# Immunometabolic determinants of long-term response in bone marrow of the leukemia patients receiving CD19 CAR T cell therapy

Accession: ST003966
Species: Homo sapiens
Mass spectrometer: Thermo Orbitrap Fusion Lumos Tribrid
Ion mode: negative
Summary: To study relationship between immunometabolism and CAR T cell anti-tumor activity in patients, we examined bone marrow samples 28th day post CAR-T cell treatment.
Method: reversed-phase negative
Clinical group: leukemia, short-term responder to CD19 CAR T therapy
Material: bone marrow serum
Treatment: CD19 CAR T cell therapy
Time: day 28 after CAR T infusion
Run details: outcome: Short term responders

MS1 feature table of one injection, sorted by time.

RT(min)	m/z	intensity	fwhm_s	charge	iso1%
13.18	178.2963	4.5e5	5	-	-
13.18	1103.6505	3.7e5	7	1	63
13.18	215.0924	3.3e5	16	-	-
13.18	245.1030	3.3e5	13	-	-
13.18	590.3471	3.1e5	10	-	-
13.18	738.2764	2.9e5	11	-	-
13.18	773.5822	2.7e5	13	-	-
13.18	135.0825	2.7e5	11	-	-
13.18	654.3121	2.5e5	13	-	-
13.18	387.0263	2.0e5	11	-	-
13.18	565.3337	2.0e5	9	-	-
13.18	257.1031	1.9e5	12	-	-
13.18	802.1939	1.9e5	5	-	-
13.18	1025.6347	1.8e5	8	-	-
13.18	259.1186	1.7e5	15	-	-
13.19	776.5452	6.1e5	16	1	52
13.19	727.2649	5.8e5	9	-	-
13.19	743.5431	5.5e5	13	-	-
13.19	481.2578	4.9e5	10	-	-
13.19	746.5544	4.7e5	12	-	-
13.19	352.8655	4.4e5	12	-	-
13.19	810.5660	2.5e5	13	1	60
13.19	457.2370	2.4e5	13	-	-
13.19	178.2931	2.2e5	2	-	-
13.19	229.9372	1.9e5	14	-	-
13.19	792.5321	1.9e5	10	-	-
13.19	365.0948	1.8e5	8	-	-
13.19	1325.9220	1.8e5	6	-	-
13.20	748.5693	6.6e5	14	-	-
13.20	687.5452	3.1e5	13	-	-
13.20	768.5537	2.7e5	13	-	-
13.20	143.0714	2.4e5	18	-	-
13.20	285.9893	1.9e5	17	-	-
13.20	536.7884	1.9e5	6	-	-
13.21	508.3408	8.3e5	11	1	31
13.21	681.2593	7.3e5	8	1	38
13.21	464.3148	4.4e5	8	-	-
13.21	610.3244	2.6e5	8	-	-
13.21	855.6598	2.2e5	12	-	-
13.21	323.8728	2.1e5	16	-	-
13.21	685.5290	1.9e5	12	-	-
13.21	159.0663	1.9e5	16	-	-
13.21	157.9313	1.8e5	24	-	-
13.22	676.3061	3.5e5	10	-	-
13.22	749.2466	3.0e5	8	-	-
13.22	728.2674	2.9e5	6	-	-
13.22	241.0720	2.3e5	6	-	-
13.23	187.9418	1.0e6	19	-	-
13.23	745.5512	1.0e6	13	-	-
13.23	564.3308	6.0e5	13	-	-
13.23	231.0874	3.7e5	13	-	-
13.23	870.5479	3.4e5	12	1	48
13.23	299.9193	3.3e5	16	-	-
13.23	719.5351	3.2e5	12	-	-
13.23	289.6175	3.0e5	9	-	-
13.23	544.3418	1.9e5	6	-	-
13.23	333.8950	1.8e5	14	-	-
13.24	129.9363	7.3e5	14	-	-
13.24	362.8754	6.1e5	23	-	-
13.24	224.0619	5.4e5	48	-	-
13.24	232.9320	3.6e5	15	-	-
13.24	801.5486	3.5e5	13	-	-
13.24	600.2290	2.6e5	26	-	-
13.24	242.9435	2.5e5	19	-	-
13.24	749.5737	1.8e5	13	-	-
13.26	248.0800	4.7e5	22	-	-
13.26	280.9380	3.0e5	9	-	-
13.26	536.2862	2.6e5	8	-	-
13.26	232.9518	2.6e5	10	-	-
13.27	1061.6788	7.8e5	8	-	-
13.27	173.9262	5.7e5	14	-	-
13.27	578.2464	2.7e5	29	-	-
13.27	716.2761	2.1e5	8	-	-
13.27	630.3013	1.9e5	7	-	-
13.29	203.9367	3.6e5	9	-	-
13.29	254.9390	1.9e5	7	-	-
13.30	204.9565	1.0e6	12	-	-
13.30	1062.6822	5.1e5	7	-	-
13.30	184.9504	4.4e5	12	-	-
13.30	714.2785	3.6e5	11	-	-
13.30	178.9574	3.4e5	10	-	-
13.30	158.9512	2.9e5	10	-	-
13.31	557.3210	3.3e5	17	-	-
13.31	281.2484	3.3e5	11	-	-
13.31	638.2773	2.2e5	15	-	-
13.31	696.3051	1.9e5	9	-	-
13.31	625.2325	1.9e5	14	-	-
13.32	715.2773	2.9e5	9	-	-
13.32	1087.6947	2.5e5	7	-	-
13.33	558.3157	2.0e5	12	-	-
13.34	686.2603	6.3e5	14	1	31
13.34	640.2562	6.2e5	15	-	-
13.34	556.3176	5.9e5	12	-	-
13.34	189.9316	3.6e5	29	-	-
13.34	161.0456	2.0e5	109	-	-
13.34	181.9769	1.9e5	20	-	-
13.35	634.3344	9.7e5	10	1	34
13.35	666.2720	5.4e5	12	1	41
13.36	685.2546	7.0e5	17	-	-
13.36	712.2757	6.8e5	12	1	34
